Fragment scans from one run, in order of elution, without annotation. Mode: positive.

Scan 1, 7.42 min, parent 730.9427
730.9410;100%
283.2635;50%
727.9313;15%
727.4547;11%
89.0590;9%
133.0846;7%
177.1131;6%

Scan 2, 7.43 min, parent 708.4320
708.4257;100%
283.2638;50%
705.4146;19%
284.2658;12%
706.4174;10%
133.0861;7%
705.9005;6%
706.9262;5%
89.0610;5%

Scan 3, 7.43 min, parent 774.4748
774.4647;100%
283.2618;44%
284.2665;9%
771.4532;9%
133.0860;8%
771.9503;6%
772.4416;5%
89.0622;5%
525.2863;4%
375.2000;3%
749.4523;3%

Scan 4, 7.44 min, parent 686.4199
686.4150;100%
283.2613;44%
683.4078;15%
683.9032;12%
284.2671;12%
133.0848;10%
684.4080;6%
177.1122;5%
437.2335;4%
199.0994;4%

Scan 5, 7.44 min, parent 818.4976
818.4907;100%
283.2623;52%
815.4825;19%
133.0854;13%
815.9825;13%
816.4919;12%
284.2652;8%
177.1137;6%
349.1839;5%
569.3146;5%

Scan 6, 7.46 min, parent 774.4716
774.4658;100%
283.2634;43%
284.2682;12%
771.4574;12%
771.9626;12%
772.4568;9%
177.1120;6%
133.0827;5%
89.0610;5%
419.2346;3%
569.2999;3%
525.2868;3%
437.2337;3%
331.1659;3%
243.1217;2%
288.1533;2%
87.0440;2%

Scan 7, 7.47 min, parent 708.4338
708.4266;100%
283.2644;47%
705.4089;12%
133.0844;12%
705.9207;11%
89.0594;11%
284.2684;9%
309.2758;5%
481.2638;4%
706.4172;4%

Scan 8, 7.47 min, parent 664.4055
664.3973;100%
283.2640;45%
622.0212;20%
339.2948;13%
661.3931;12%
661.8913;10%
662.3980;10%
133.0856;10%
309.2762;7%
89.0612;5%
340.2933;5%
135.0949;4%
284.2627;4%
155.0719;4%

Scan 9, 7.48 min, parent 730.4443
730.4384;100%
283.2630;45%
727.9315;14%
727.4316;8%
133.0846;7%
284.2655;6%
728.4346;5%
89.0598;5%
437.2285;3%
309.2781;3%
728.9318;2%
177.1115;2%
349.1856;2%
217.1079;2%
375.2043;2%

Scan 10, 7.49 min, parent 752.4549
752.4516;100%
283.2628;43%
749.4500;16%
749.9470;14%
750.4423;8%
133.0844;8%
284.2641;8%
177.1123;5%
727.4293;3%
89.0583;3%
437.2338;3%
481.2654;2%
175.0945;2%
309.2804;2%
375.1930;2%

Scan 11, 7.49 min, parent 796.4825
796.4816;100%
283.2639;46%
793.4763;21%
793.9688;9%
794.4756;8%
284.2671;8%
133.0853;8%
177.1127;6%
89.0588;4%
481.2575;3%
239.2360;2%
774.4743;2%
419.2402;2%
309.2793;2%
729.9300;2%

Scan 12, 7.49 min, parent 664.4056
664.4030;100%
283.2628;58%
339.2867;17%
661.4001;14%
661.8968;13%
284.2649;12%
622.0304;12%
309.2799;10%
662.3962;9%
133.0863;8%
437.2415;5%
177.1155;4%
155.0687;4%
89.0612;4%
134.0881;4%
662.7204;4%
393.2071;4%

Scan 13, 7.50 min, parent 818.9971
818.9943;100%
283.2634;63%
815.9773;12%
284.2652;11%
133.0857;10%
815.4840;9%
816.4735;6%
816.9984;6%
89.0577;5%
817.4904;5%
177.1110;5%
525.2872;4%
419.2240;3%
787.4746;3%
481.2567;3%
175.0936;3%
807.9888;3%
134.0892;3%
730.4436;3%
331.1766;3%
111.0430;3%
752.4557;3%

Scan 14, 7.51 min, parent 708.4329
708.4257;100%
283.2645;33%
705.4214;15%
705.9197;15%
133.0852;10%
177.1112;6%
706.4218;6%
284.2663;6%
89.0593;5%
525.2869;3%
309.2758;3%
481.2618;3%
437.2374;3%
287.1501;3%
243.1187;3%
155.0696;2%
283.1716;2%
331.1759;2%
239.2383;2%
199.0957;2%
375.1992;2%
683.9179;2%

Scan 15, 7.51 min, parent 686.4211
686.4133;100%
283.2623;53%
683.4073;11%
683.9156;9%
133.0853;8%
177.1113;5%
684.4088;5%
284.2646;5%
89.0606;5%
419.2313;3%
481.2537;3%
155.0693;2%
239.1445;2%
555.3046;2%
665.0658;2%
175.0936;2%

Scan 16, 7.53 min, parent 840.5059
840.5067;100%
283.2625;58%
837.4954;15%
284.2634;14%
838.0064;14%
89.0611;10%
133.0849;10%
309.2826;8%
838.4966;8%
177.1156;7%
838.9963;6%
752.4506;5%
481.2566;4%
419.2244;4%
437.2327;3%
255.2415;3%
774.9713;3%
525.2975;3%
752.9645;3%

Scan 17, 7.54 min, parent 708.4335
708.4258;100%
283.2625;48%
705.9186;15%
133.0847;14%
705.4174;12%
284.2657;10%
706.4184;8%
309.2792;7%
89.0597;5%
437.2422;3%
375.1993;3%
177.1104;3%
706.9099;3%
239.2367;3%
137.0613;2%
287.1543;2%
134.0881;2%
525.2841;2%
131.0724;2%
239.1479;2%
349.1861;2%
481.2678;2%

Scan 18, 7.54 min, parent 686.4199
686.4133;100%
283.2629;57%
683.4050;16%
683.9128;11%
284.2661;10%
89.0611;8%
133.0855;7%
177.1115;6%
684.4046;6%
309.2796;5%
199.0967;3%
684.8989;3%
221.1370;3%
481.2595;2%
283.1774;2%
525.2712;2%
113.0627;2%
178.1159;2%
553.2691;2%
239.1477;2%
393.2083;2%
239.2385;2%

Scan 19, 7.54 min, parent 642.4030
283.2624;100%
639.8795;30%
133.0847;21%
284.2672;20%
309.2803;15%
639.3747;15%
640.3808;13%
89.0583;11%
177.1104;10%
437.2351;7%
310.2831;6%
621.0364;6%
481.2602;6%
87.0440;6%

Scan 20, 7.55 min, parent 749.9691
283.2637;100%
133.0851;26%
284.2667;22%
177.1118;8%
89.0587;7%
327.2012;7%
309.2783;6%
331.1712;5%
247.2043;5%
287.1505;5%
305.1552;4%
748.4241;4%
525.2891;3%
134.0883;3%
255.2308;3%
481.2613;3%
137.0590;3%

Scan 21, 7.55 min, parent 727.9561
283.2624;100%
284.2666;20%
133.0863;16%
177.1136;6%
437.2340;5%
89.0608;5%
481.2665;4%
525.2914;4%
243.1266;4%
309.2776;4%
438.2437;4%
87.0454;3%
285.2689;3%
725.4286;3%
371.2224;3%
155.0669;3%
239.1541;3%
83.0868;3%
686.4240;3%

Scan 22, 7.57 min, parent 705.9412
283.2624;100%
133.0842;19%
284.2658;15%
177.1109;10%
89.0572;7%
309.2761;6%
481.2611;5%
437.2338;5%
287.1514;4%
419.2220;4%
503.3120;4%
111.0412;4%
283.1771;4%
221.1374;3%
310.2764;3%

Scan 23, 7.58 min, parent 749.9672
283.2629;100%
133.0863;16%
284.2639;11%
177.1109;8%
664.4037;5%
89.0585;5%
331.1763;5%
686.4146;4%
419.2278;4%
309.2780;4%
621.3209;4%
481.2611;3%
255.2348;3%
393.2108;3%

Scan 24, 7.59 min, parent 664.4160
283.2616;100%
661.3919;44%
284.2663;29%
133.0854;20%
661.8948;17%
662.3985;12%
89.0596;11%
339.2916;10%
622.0251;10%
309.2701;6%
662.7106;6%
87.0438;5%
155.0702;5%
287.1471;5%
393.2098;4%
247.2045;4%
177.1115;4%
285.2690;4%
349.1892;3%
639.3852;3%

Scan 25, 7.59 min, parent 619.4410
540.0058;100%
619.4388;43%
477.9886;34%
558.0165;32%
475.9941;19%
393.9710;16%
455.9864;14%
415.9725;13%
413.9766;9%
331.9556;9%
541.0090;8%
283.2612;7%
351.9592;6%
353.9574;5%
457.9824;4%
289.9384;4%
269.9374;3%
617.3645;3%
478.9916;3%
395.9649;3%
373.9614;3%
329.9577;3%

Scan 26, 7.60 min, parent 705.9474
283.2628;100%
133.0851;24%
284.2657;23%
177.1129;9%
309.2781;9%
89.0597;6%
287.1523;5%
577.3026;4%
481.2656;4%
331.1771;4%
131.0702;3%
305.1582;3%
349.1783;3%
644.0119;3%

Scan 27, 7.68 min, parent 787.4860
787.4762;100%
309.2789;42%
784.4608;14%
133.0842;12%
310.2792;12%
784.9739;8%
785.4687;7%
283.2657;6%
311.2896;6%
89.0604;5%
177.1109;4%

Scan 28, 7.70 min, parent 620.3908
540.0057;100%
477.9882;38%
558.0154;34%
475.9947;20%
393.9704;18%
455.9872;17%
415.9728;13%
413.9767;12%
541.0110;12%
331.9533;10%
351.9584;7%
457.9800;7%
289.9414;6%
353.9570;5%
478.9844;5%
283.2630;5%
559.0215;4%
333.9475;3%
291.9406;3%
269.9362;3%
395.9701;3%
287.9464;3%

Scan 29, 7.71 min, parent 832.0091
832.0013;100%
309.2781;80%
828.9969;19%
310.2857;14%
829.4973;11%
133.0865;11%
828.4819;6%

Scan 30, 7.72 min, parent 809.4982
809.4888;100%
309.2784;60%
806.4775;16%
133.0836;15%
310.2823;15%
806.9721;11%
177.1141;8%
375.2075;5%
311.3059;4%
784.9578;4%

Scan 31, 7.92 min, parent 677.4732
677.4811;100%
311.2940;17%
133.0870;4%
437.2371;4%

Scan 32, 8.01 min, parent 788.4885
788.4804;100%
311.2945;43%
785.4722;11%
312.2985;10%
133.0844;10%
785.9864;9%
786.4600;5%

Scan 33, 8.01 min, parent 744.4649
311.2945;100%
133.0837;35%
312.3008;23%
741.4470;23%
741.9527;22%

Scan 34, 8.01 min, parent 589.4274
589.4281;100%
311.2938;9%

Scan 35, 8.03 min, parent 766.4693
766.4680;100%
311.2932;42%
312.3005;8%
763.9631;8%
133.0838;7%
763.4639;7%
764.4692;6%
287.1495;4%
481.2577;4%
177.1146;3%
261.1324;3%

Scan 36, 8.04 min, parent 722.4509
722.4431;100%
311.2957;51%
133.0837;19%
312.2991;13%
719.4316;12%
719.9410;8%
144.0659;7%
313.3022;6%
350.2689;5%
287.1523;5%
267.2639;5%

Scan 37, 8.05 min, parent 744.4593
744.4551;100%
311.2945;30%
312.2980;12%
133.0853;8%
741.4495;7%
177.1107;5%
741.9554;5%
89.0605;5%
311.2385;3%
742.4545;3%
419.2314;3%
481.2613;3%

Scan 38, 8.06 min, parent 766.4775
766.4680;100%
311.2958;53%
312.2953;11%
763.9647;10%
133.0823;8%
763.4662;7%
764.4630;4%
287.1459;4%
177.1131;3%
89.0612;3%
375.2004;3%
87.0434;3%
481.2637;3%
393.2128;3%
155.0838;3%

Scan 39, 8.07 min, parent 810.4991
810.4937;100%
311.2943;45%
312.2994;18%
807.4884;8%
807.9863;8%
133.0860;7%
481.2612;4%
177.1081;3%
331.1699;3%
90.0656;3%
808.4858;3%

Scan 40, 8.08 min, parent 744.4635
744.4540;100%
311.2953;52%
312.2984;8%
741.4456;7%
133.0872;7%
741.9561;3%
311.2405;3%
437.2351;2%
177.1135;2%

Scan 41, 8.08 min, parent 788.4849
788.4834;100%
311.2939;41%
133.0847;11%
312.2975;8%
785.9684;5%
785.4650;4%
786.4670;4%
89.0606;3%
481.2682;3%
722.4377;2%
722.9470;2%
313.2963;2%
700.4467;2%
701.4200;2%
177.1118;2%

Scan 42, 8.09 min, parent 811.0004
810.9971;100%
311.2948;58%
312.2983;16%
133.0848;14%
807.4788;7%
807.9880;5%
744.9612;5%
331.1766;5%
808.4866;5%
177.1120;5%
744.4540;3%
89.0600;3%
722.9548;3%
808.9800;3%
199.0971;3%
287.1512;3%

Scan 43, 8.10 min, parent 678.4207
678.4152;100%
311.2950;47%
312.2957;10%
133.0847;8%
675.9036;6%
675.3917;6%
99.0438;4%

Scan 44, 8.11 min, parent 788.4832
788.4814;100%
311.2938;51%
312.2973;15%
133.0870;9%
785.9764;9%
785.4692;6%
786.4852;4%
177.1125;4%
481.2619;4%
313.3038;3%
722.4355;3%
393.2083;2%
700.4234;2%
786.9773;2%
525.2985;2%
305.1637;2%

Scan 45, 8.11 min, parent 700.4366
700.4302;100%
311.2951;42%
312.2975;12%
697.4180;8%
697.9109;7%
133.0845;7%
698.4197;6%
89.0598;4%
287.1490;3%
177.1137;3%
375.2029;2%

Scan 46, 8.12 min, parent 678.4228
678.4140;100%
311.2961;45%
312.2985;13%
675.9026;8%
675.4019;8%
437.2335;5%
133.0860;5%
177.1143;4%
89.0602;4%
155.0692;4%
239.1504;4%
267.2679;4%
676.3994;4%
309.2847;3%
675.4681;3%

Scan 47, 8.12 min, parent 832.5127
832.5078;100%
311.2937;65%
312.2966;13%
830.0010;8%
830.4993;6%
177.1135;5%
133.0804;5%
744.4500;4%
313.3013;4%
89.0591;4%
766.4623;4%
829.4920;4%
744.9555;4%
788.9857;3%
766.9191;3%

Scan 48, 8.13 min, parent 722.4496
722.4424;100%
311.2942;53%
312.2989;14%
719.4263;10%
133.0846;9%
89.0581;6%
177.1136;4%
720.4328;4%
719.9243;3%
579.5230;3%
313.2981;3%
437.2361;2%
131.0716;2%

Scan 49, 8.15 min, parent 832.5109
832.5060;100%
311.2943;49%
312.2995;10%
830.0089;8%
829.4932;8%
744.9568;7%
177.1120;6%
830.4977;6%
744.4426;5%
766.4701;4%
133.0932;3%
287.1396;3%

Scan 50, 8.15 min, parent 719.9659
311.2943;100%
133.0854;28%
312.2967;21%
177.1110;11%
717.4987;10%
577.5219;9%
375.2007;8%
267.2704;5%
313.3022;5%
287.1509;5%
393.2110;5%

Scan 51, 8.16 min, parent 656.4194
311.2937;100%
133.0849;38%
312.2992;26%
653.3951;14%
137.0626;13%
653.9022;11%
243.1222;10%

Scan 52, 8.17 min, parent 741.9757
311.2958;100%
312.3000;22%
133.0840;22%
89.0581;13%
177.1088;8%
656.9105;5%
243.1201;5%

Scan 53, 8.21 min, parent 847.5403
847.5404;100%
766.4641;4%
766.9680;4%
311.2915;4%
722.4467;4%
283.2630;3%
788.4708;3%
133.0836;2%

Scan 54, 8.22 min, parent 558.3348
558.3376;100%
309.2781;12%
310.2794;10%
555.3679;5%

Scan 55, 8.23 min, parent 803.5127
803.5135;100%
722.4416;7%
311.2928;7%
283.2661;5%
744.9525;4%
722.9674;4%
744.4557;4%
766.4677;3%
312.3011;3%
801.4911;3%

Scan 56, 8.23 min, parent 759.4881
759.4851;100%
311.2947;12%
700.9243;7%
700.4143;5%
722.4387;4%

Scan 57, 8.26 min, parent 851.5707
851.5722;100%
848.5378;4%
847.5506;4%
284.2640;4%
849.5484;3%
311.2954;2%
283.2668;2%
700.4362;2%

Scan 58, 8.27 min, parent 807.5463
807.5444;100%
311.2995;4%
284.2709;4%
804.5198;3%
283.2648;2%
805.5042;2%
803.4880;2%
744.4483;1%

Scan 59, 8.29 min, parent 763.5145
763.5198;100%
760.4922;4%
311.2987;4%
283.2613;3%
761.5111;2%
519.2633;2%
133.0852;2%

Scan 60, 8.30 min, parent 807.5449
807.5432;100%
804.5096;8%
309.2791;6%
284.2668;3%
805.5292;3%

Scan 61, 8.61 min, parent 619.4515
540.0064;100%
477.9898;33%
558.0173;30%
475.9950;17%
393.9702;17%
455.9890;16%
415.9726;13%
413.9775;10%
541.0090;9%
351.9568;7%
331.9539;7%
457.9829;5%
478.9915;4%
289.9418;4%
353.9562;4%
559.0200;4%
291.9377;3%
290.9285;3%
287.9455;3%
333.9481;3%
373.9649;3%
269.9368;2%

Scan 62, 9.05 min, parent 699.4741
384.3268;100%
699.4771;65%
401.3517;51%
665.5997;48%
385.3274;26%
666.6073;17%
402.3578;14%
355.2997;14%
367.2979;6%
105.0691;5%
386.3296;4%

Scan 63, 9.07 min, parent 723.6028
723.6016;100%
579.5344;5%
282.2793;2%
580.5385;2%

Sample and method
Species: Leptospira
MS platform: maXis
Medium: minimal medium
Method: C18 LC-MS/MS positive mode, maXis
Strain: Manilae
Title: Leptospira-media-test
Keywords: Leptospira media
Accession: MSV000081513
